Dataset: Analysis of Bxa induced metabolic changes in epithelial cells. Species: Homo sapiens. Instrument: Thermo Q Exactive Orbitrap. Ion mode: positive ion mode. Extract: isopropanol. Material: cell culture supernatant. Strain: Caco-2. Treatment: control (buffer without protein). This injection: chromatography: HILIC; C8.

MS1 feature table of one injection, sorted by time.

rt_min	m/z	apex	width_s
8.10	327.015	4.1e4	2
8.10	302.070	3.3e4	2
8.10	342.989	2.5e4	2
8.10	219.098	2.1e4	4
8.10	427.079	1.4e5	1
8.10	595.130	6.6e4	1
8.10	470.122	6.2e4	2
8.10	443.053	5.7e4	2
8.10	259.028	4.9e4	2
8.10	500.132	4.4e4	1
8.10	513.127	4.2e4	2
8.10	345.076	2.9e4	2
8.10	624.157	2.8e4	2
8.10	611.104	2.7e4	1
8.10	495.067	2.3e4	2
8.10	332.081	2.2e4	2
8.11	535.631	6.3e4	2
8.11	520.135	3.5e4	1
8.11	528.122	2.7e4	1
8.11	275.002	2.2e4	3
8.11	611.169	1.7e5	2
8.11	443.117	1.7e5	2
8.11	619.156	1.3e5	2
8.11	711.168	9.2e4	2
8.11	187.030	6.9e4	1
8.11	703.181	6.6e4	2
8.11	222.988	6.4e4	3
8.11	611.670	6.1e4	2
8.11	451.105	5.8e4	1
8.11	627.143	5.4e4	2
8.11	391.040	4.5e4	2
8.11	787.206	3.2e4	3
8.11	559.091	3.2e4	2
8.11	795.194	2.7e4	1
8.11	543.618	2.3e4	2
8.11	627.644	2.0e4	2
8.12	203.114	3.7e4	3
8.12	353.084	2.4e4	4
8.12	76.076	3.8e4	3
8.12	516.152	3.7e4	2
8.14	168.006	5.4e4	9
8.15	169.062	4.1e4	4
8.15	288.254	2.7e4	3
8.16	169.054	4.3e4	4
8.16	80.049	2.1e4	4
8.16	102.055	1.3e5	4
8.16	477.162	5.9e4	4
8.16	85.028	2.6e4	4
8.17	293.146	6.9e4	4
8.17	331.093	3.6e4	5
8.18	173.452	2.7e4	6
8.18	147.632	2.1e4	5
8.18	146.523	2.0e4	3
8.19	219.134	6.3e4	3
8.19	129.066	4.4e4	5
8.19	483.179	2.7e4	5
8.20	153.035	4.9e4	7
8.20	338.113	3.8e4	10
8.21	315.128	2.0e5	9
8.21	147.073	1.2e5	2
8.22	505.161	7.9e4	6
8.22	169.055	3.3e4	2
8.23	124.087	1.8e5	4
8.23	516.152	4.3e4	6
8.24	207.014	2.0e5	8
8.24	144.102	2.2e4	7
8.25	160.034	1.0e5	3
8.26	118.086	2.0e5	2
8.26	130.086	5.5e4	3
8.26	503.097	2.7e4	9
8.27	202.069	2.4e4	10
8.27	647.102	1.9e4	9
8.27	328.086	4.0e4	3
8.27	274.238	3.4e4	3
8.27	399.251	2.1e4	10
8.28	527.645	7.3e4	8
8.28	102.128	4.4e4	3
8.28	695.695	3.4e4	11
8.28	496.137	2.4e4	3
8.28	524.135	2.2e4	7
8.28	544.120	1.9e4	6
8.28	443.117	1.5e5	8
8.28	611.168	1.4e5	9
8.28	86.096	1.0e5	8
8.28	248.164	6.0e4	6
8.28	619.657	3.4e4	7
8.28	451.105	3.3e4	6
8.28	467.302	2.5e4	4
8.28	186.112	2.2e4	3
8.29	196.170	1.9e5	4
8.29	74.096	8.0e4	9
8.30	259.028	2.9e4	9
8.30	479.051	2.6e4	16
8.30	317.325	2.0e4	6
8.31	427.079	3.5e4	6
8.31	595.130	2.1e4	6
8.31	196.170	1.9e5	4
8.31	240.121	3.5e4	3
8.31	250.178	2.3e4	6
8.32	327.015	2.6e4	8
